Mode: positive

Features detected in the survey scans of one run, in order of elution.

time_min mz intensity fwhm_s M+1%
9.19 122.066 3.0e0 6 -
9.20 185.985 8.1e0 4 -
9.21 241.887 2.0e1 8 -
9.21 243.891 1.1e1 4 -
9.21 137.966 5.2e0 4 -
9.22 112.522 6.3e0 4 -
9.22 102.091 5.1e0 3 -
9.22 101.012 3.0e0 7 -
9.23 391.283 4.1e0 3 -
9.23 114.971 1.1e1 13 -
9.23 147.068 5.1e0 4 -
9.24 138.976 8.1e0 4 -
9.24 172.957 4.1e0 4 -
9.25 111.520 1.5e1 3 -
9.25 486.101 1.4e1 6 -
9.26 112.962 1.6e1 6 -
9.28 167.981 4.1e0 6 -
9.28 109.021 6.1e0 7 -
9.28 102.032 4.1e0 5 -
9.29 113.014 7.1e0 6 -
9.30 109.517 4.1e0 7 -
9.31 171.994 1.6e1 8 -
9.31 102.007 5.1e0 7 -
9.32 127.972 8.1e0 3 -
9.33 258.904 1.2e1 5 -
9.33 153.986 1.0e1 7 -
9.33 144.957 3.0e0 4 -
9.35 139.989 3.2e1 12 -
9.35 145.960 1.3e1 5 -
9.36 110.967 2.0e0 5 -
9.37 144.986 5.1e0 5 -
9.39 172.960 3.0e0 4 -
9.39 171.996 1.5e1 4 -
9.39 156.994 1.3e1 2 -
9.39 114.965 9.2e0 5 -
9.39 102.016 8.1e0 4 -
9.39 102.094 7.1e0 2 -
9.39 114.018 6.1e0 4 -
9.41 140.958 6.3e0 7 -
9.43 169.979 2.0e1 5 -
9.43 111.523 1.8e1 11 -
9.43 159.969 1.3e1 6 -
9.44 143.966 2.2e1 5 -
9.44 130.005 7.1e0 7 -
9.45 112.522 9.6e0 6 -
9.47 303.892 1.0e1 7 -
9.47 274.864 6.1e0 3 -
9.47 117.930 2.0e0 5 -
9.48 117.956 1.3e1 3 -
9.48 102.130 6.1e0 6 -
9.48 137.991 6.1e0 7 -
9.49 111.983 2.2e1 5 -
9.49 196.005 3.0e0 5 -
9.50 508.731 3.0e0 5 -
9.50 149.948 6.1e0 5 -
9.51 184.989 1.5e1 10 -
9.51 110.961 4.1e0 4 -
9.52 139.988 3.1e1 3 -
9.52 154.989 1.8e1 9 -
9.52 131.971 6.1e0 4 -
9.52 143.042 4.1e0 3 -
9.54 155.976 4.1e0 4 -
9.56 154.993 2.7e1 6 -
9.56 101.010 4.1e0 3 -
9.56 241.886 2.6e1 4 -
9.57 111.521 2.4e1 11 -
9.57 112.521 8.1e0 5 -
9.57 208.952 4.1e0 6 -
9.57 122.975 3.0e0 5 -
9.61 113.019 9.1e0 9 -
9.61 100.956 4.1e0 2 -
9.61 101.508 4.1e0 6 -
9.61 333.197 3.0e0 5 -
9.62 100.011 1.0e1 7 -
9.63 100.510 2.2e1 24 -
9.64 139.991 2.1e1 4 -
9.64 112.962 1.8e1 4 -
9.64 100.014 6.1e0 6 -
9.65 171.991 1.2e1 7 -
9.65 117.962 1.1e1 5 -
9.65 142.964 1.0e1 4 -
9.65 187.968 8.1e0 7 -
9.65 199.992 6.5e0 9 -
9.65 101.073 4.1e0 4 -
9.66 112.518 1.3e1 7 -
9.66 333.197 3.0e0 5 -
9.67 111.985 2.0e1 5 -
9.67 143.966 2.0e1 7 -
9.67 110.522 9.8e0 6 -
9.67 140.957 4.4e0 5 -
9.67 316.282 2.0e0 5 -
9.67 144.982 9.1e0 4 -
9.67 102.096 4.1e0 8 -
9.68 143.959 1.9e1 6 -
9.69 101.510 6.1e0 5 -
9.70 115.968 2.1e1 15 -
9.70 141.001 9.1e0 7 -
9.71 113.018 1.0e1 7 -
9.71 112.972 7.5e0 5 -
9.72 182.980 2.1e1 6 -
9.72 114.973 9.1e0 4 -
9.72 117.957 8.3e0 5 -
9.72 102.010 4.1e0 7 -
9.74 101.072 6.7e0 5 -
9.74 102.033 4.1e0 5 -
9.74 167.990 3.0e0 4 -
9.76 100.509 2.4e1 5 -
9.76 169.985 1.3e1 6 -
9.76 159.970 1.2e1 8 -
9.77 114.980 8.1e0 3 -
9.78 102.015 6.5e0 5 -
9.78 111.983 2.1e1 2 -
9.78 101.069 7.3e0 8 -
9.81 169.981 1.5e1 4 -
9.81 153.977 1.2e1 4 -
9.81 112.519 1.1e1 7 -
9.81 100.952 3.7e0 5 -
9.81 103.959 3.0e0 7 -
9.83 258.895 1.4e1 9 -
9.83 140.993 9.9e0 7 -
9.85 171.997 1.2e1 4 -
9.85 183.084 7.1e0 5 -
9.85 147.975 3.0e0 5 -
9.86 112.110 2.0e0 4 -
9.89 184.987 2.1e1 3 -
9.90 149.967 5.3e0 5 -
9.91 154.986 2.0e1 3 -
9.91 111.122 5.1e0 4 -
9.92 156.976 1.4e1 4 -
9.92 114.969 1.0e1 5 -
9.93 100.510 2.7e1 13 -
9.93 130.009 7.1e0 4 -
9.94 139.990 3.0e1 12 -
9.94 145.933 1.1e1 3 -
9.94 201.010 1.0e1 6 -
9.94 236.938 9.1e0 3 -
9.94 102.128 6.1e0 3 -
9.94 185.990 6.1e0 6 -
9.95 128.951 3.7e1 4 -
9.96 113.016 1.1e1 7 -
9.96 101.504 4.1e0 6 -
9.97 139.018 5.1e0 7 -
9.97 184.008 4.1e0 4 -
9.97 143.042 4.1e0 4 -
10.00 101.008 7.1e0 5 -
10.00 350.263 5.1e0 5 -
10.01 127.974 4.1e0 6 -
10.02 229.153 3.0e0 5 -
10.02 180.985 2.0e0 3 -
10.02 109.514 2.0e0 4 -
10.03 112.520 1.0e1 5 -
10.03 117.957 1.0e1 5 -
10.03 147.963 6.1e0 2 -
10.03 460.275 5.1e0 7 -
10.04 171.992 1.0e1 5 -
10.04 100.077 2.0e0 3 -
10.05 141.000 1.1e1 3 -
10.05 114.018 3.0e0 7 -
10.05 995.418 2.0e0 4 -
10.05 143.960 2.0e1 5 -
10.05 236.944 6.1e0 7 -
10.05 149.953 6.1e0 5 -
10.05 102.014 5.4e0 4 -
10.05 183.075 4.5e0 5 -
10.05 168.003 2.0e0 3 -
10.06 125.974 9.1e0 5 -
10.07 102.095 6.1e0 6 -
10.07 131.970 5.1e0 4 -
10.08 111.523 2.5e1 12 -
10.08 158.007 2.0e1 7 -
10.08 112.515 1.2e1 5 -
10.08 360.307 6.1e0 4 -
10.08 127.965 5.1e0 3 -
10.09 165.988 1.0e1 4 -
10.09 187.969 5.7e0 4 -
10.10 159.969 1.4e1 4 -
10.10 242.897 6.1e0 3 -
10.11 213.886 5.3e0 4 -
10.11 1226.308 3.0e0 3 -
10.12 115.970 2.5e1 9 -
10.12 100.962 5.1e0 5 -
10.12 102.130 3.7e0 5 -
10.12 110.973 3.0e0 5 -
10.13 241.889 2.4e1 6 -
10.13 154.986 2.3e1 3 -
10.13 111.107 2.0e0 6 -
10.14 100.013 1.4e1 7 -
10.14 415.218 1.2e1 5 -
10.14 191.180 1.1e1 3 -
10.14 208.950 5.1e0 5 -
10.16 169.980 1.4e1 6 -
10.16 185.995 4.1e0 5 -
10.17 367.152 3.0e1 5 -
10.17 699.368 2.6e1 6 -
10.17 346.299 2.1e1 7 -
10.17 223.997 6.1e0 6 -
10.17 735.278 2.0e0 4 -
10.18 660.350 1.1e1 5 -
10.18 102.090 9.1e0 3 -
10.18 433.264 3.0e0 4 -
10.18 391.810 2.0e0 6 -
10.19 158.010 1.4e1 3 -
10.19 165.984 1.1e1 4 -
10.19 199.993 5.1e0 2 -
10.19 112.079 4.1e0 3 -
10.19 288.914 3.0e0 3 -
10.20 730.292 3.6e1 7 -
10.20 497.308 2.9e1 4 -
10.20 368.154 2.5e1 6 -
10.20 337.238 1.7e1 5 -
10.20 335.268 1.5e1 4 -
10.20 261.230 1.5e1 6 -
10.21 391.328 6.1e0 3 -
10.21 115.965 2.3e1 5 -
10.21 154.995 2.0e1 7 -
10.21 171.998 1.1e1 5 -
10.21 142.987 8.8e0 3 -
10.22 366.150 1.9e1 6 -
10.23 100.510 2.6e1 19 -
10.23 101.511 8.1e0 5 -
10.23 151.104 5.1e0 5 -
10.24 184.988 2.1e1 5 -
10.24 158.001 1.5e1 5 -
10.24 101.079 5.8e0 5 -
10.24 127.965 5.1e0 4 -
10.24 101.505 5.1e0 6 -
10.24 105.954 3.0e0 5 -
10.25 110.521 6.1e0 3 -
10.26 699.358 2.1e1 4 -
10.26 165.991 1.0e1 3 -
10.27 382.279 6.1e0 6 -
10.27 460.306 3.0e0 5 -
10.27 476.281 3.1e1 4 -
10.27 110.017 2.5e1 6 -
10.27 130.010 8.4e0 6 -
10.27 146.982 4.1e0 5 -
10.27 213.890 3.0e0 5 -
10.28 659.367 2.2e1 7 -
10.29 297.240 7.1e0 4 -
10.29 148.972 4.1e0 7 -
10.29 102.129 3.0e0 4 -
10.30 404.351 8.3e0 6 -
10.31 143.963 2.2e1 16 -
10.31 165.987 8.1e0 3 -
10.31 515.332 7.1e0 4 -
10.32 659.379 2.4e1 8 -
10.32 114.019 4.1e0 5 -
10.32 102.018 4.1e0 4 -
10.34 114.958 4.3e0 4 -
10.34 415.248 3.0e0 4 -
10.34 203.003 2.0e0 4 -
10.35 135.120 8.1e0 9 -
10.36 434.338 5.8e0 5 -
10.36 394.138 2.0e0 5 -
10.37 346.296 1.7e1 5 -
10.37 147.971 1.0e1 6 -
10.37 243.216 5.1e0 3 -
10.37 102.089 5.1e0 4 -
10.37 244.219 2.0e0 4 -
10.38 184.989 2.3e1 6 -
10.38 140.956 8.1e0 4 -
10.39 297.091 3.0e0 2 -
10.40 497.317 3.1e1 20 -
10.40 159.969 1.6e1 7 -
10.40 521.281 5.1e0 3 -
10.41 113.019 1.6e1 5 -
10.41 153.990 1.1e1 9 -
10.41 156.993 8.8e0 5 -
10.41 144.981 8.5e0 3 -
10.41 101.009 5.1e0 3 -
10.41 263.898 3.0e0 5 -
10.42 171.990 8.1e0 3 -
10.42 728.265 4.3e0 4 -
10.43 731.311 2.8e1 5 -
10.43 480.311 4.1e0 4 -
10.43 148.969 4.1e0 4 -
10.43 100.509 2.8e1 18 -
10.43 659.361 2.5e1 10 -
10.43 115.970 2.0e1 5 -
10.43 677.386 1.1e1 5 -
10.43 492.292 6.1e0 3 -
10.43 137.961 3.0e0 4 -
10.44 138.976 7.1e0 5 -
10.44 705.830 6.1e0 6 -
10.44 102.040 4.1e0 4 -
10.45 114.970 1.2e1 4 -
10.46 731.289 3.5e1 11 -
10.46 241.885 2.8e1 7 -
10.46 390.325 1.8e1 5 -
10.46 779.293 8.1e0 5 -
10.46 135.124 6.1e0 4 -
10.47 367.148 3.4e1 7 -
10.47 262.222 8.1e0 4 -
10.48 700.367 1.8e1 3 -
10.48 154.997 1.3e1 4 -
10.48 336.261 1.1e1 5 -
10.48 368.655 7.1e0 4 -
10.48 114.975 7.1e0 6 -
10.49 354.279 3.5e1 8 -
10.49 117.937 6.1e0 3 -
10.49 781.275 5.1e0 4 -
10.49 146.977 3.0e0 5 -
10.49 111.521 2.4e1 22 -
10.49 130.009 8.1e0 4 -
10.50 569.235 9.4e0 4 -
10.52 139.989 3.1e1 19 -
10.52 368.155 2.2e1 4 -
10.52 111.986 1.5e1 5 -
10.52 137.965 5.1e0 4 -
10.52 633.277 3.0e0 4 -
10.52 109.108 2.0e0 4 -
10.53 700.355 1.3e1 5 -
10.53 112.958 8.1e0 4 -
10.53 101.010 4.1e0 8 -
10.54 241.891 2.1e1 4 -
10.54 117.953 1.0e1 4 -
10.54 286.624 6.1e0 5 -
10.55 140.998 1.5e1 15 -
10.55 478.286 4.1e0 5 -
10.56 125.962 4.1e0 2 -
10.56 153.000 3.3e0 5 -
10.57 367.155 3.2e1 3 -
10.57 113.015 1.7e1 11 -
10.57 111.796 4.1e0 3 -
10.59 112.518 1.4e1 8 -
10.59 303.893 6.1e0 5 -
10.59 163.988 5.1e0 3 -
10.60 731.305 1.4e1 6 -
10.60 480.293 4.1e0 4 -
10.60 143.959 2.4e1 7 -
10.60 241.887 2.0e1 5 -
10.60 112.962 1.3e1 3 -
10.61 416.619 4.1e0 4 -
10.62 142.950 3.0e0 4 -
10.63 110.522 8.8e0 6 -
10.63 285.915 2.0e0 4 -
10.64 101.074 8.1e0 5 -
10.64 101.013 5.1e0 6 -
10.65 367.148 1.8e1 4 -
10.65 102.096 4.1e0 4 -
10.65 393.613 2.0e0 5 -
10.65 273.891 2.0e0 3 -
10.65 242.893 4.1e0 3 -
10.65 689.178 2.0e0 3 -
10.66 114.978 1.0e1 4 -
10.67 520.270 2.4e1 4 -
10.67 354.288 1.8e1 5 -
10.67 159.972 1.2e1 7 -
10.67 497.324 9.1e0 5 -
10.67 100.012 8.1e0 16 -
10.68 153.986 1.2e1 6 -
10.68 109.523 3.0e0 4 -
10.68 227.986 2.0e0 4 -
10.69 275.200 5.1e0 4 -
10.70 694.415 2.3e1 8 -
10.70 154.998 1.6e1 3 -
10.71 143.965 2.4e1 10 -
10.71 112.517 1.5e1 4 -
10.71 117.961 1.3e1 4 -
10.71 126.955 4.1e0 5 -
10.71 101.968 4.1e0 3 -
10.71 183.965 3.0e0 4 -
10.72 125.976 5.1e0 4 -
10.72 102.090 5.1e0 3 -
10.72 940.469 2.0e0 5 -
10.73 101.511 5.1e0 8 -
10.74 139.992 3.4e1 11 -
10.74 575.226 3.0e0 3 -
10.74 166.993 2.0e0 4 -
10.75 730.300 2.9e1 3 -
10.75 165.990 9.1e0 8 -
10.75 114.015 5.1e0 3 -
10.76 241.891 2.2e1 4 -
10.76 137.988 6.5e0 5 -
10.76 111.982 1.9e1 9 -
10.76 114.970 9.1e0 5 -
10.76 521.274 3.0e0 4 -
10.77 113.015 1.6e1 9 -
10.77 297.094 4.1e0 3 -
10.77 153.007 3.0e0 3 -
10.78 115.966 2.5e1 24 -
10.78 699.353 1.8e1 4 -
10.78 243.888 1.2e1 4 -
10.78 112.973 5.1e0 2 -
10.78 571.248 5.1e0 5 -
10.78 101.956 2.0e0 3 -
10.79 158.006 1.3e1 5 -
10.79 185.985 4.4e0 4 -
10.80 335.263 1.6e1 3 -
10.80 366.150 8.1e0 4 -
10.80 245.889 4.4e0 5 -
10.81 694.399 2.1e1 4 -
10.81 354.279 1.1e1 5 -
10.81 348.135 8.5e0 5 -
10.81 102.508 2.0e0 5 -
10.82 184.986 2.8e1 6 -
10.82 159.976 1.3e1 6 -
10.82 492.282 5.1e0 4 -
10.83 102.032 6.2e0 5 -
10.84 130.971 3.1e1 6 -
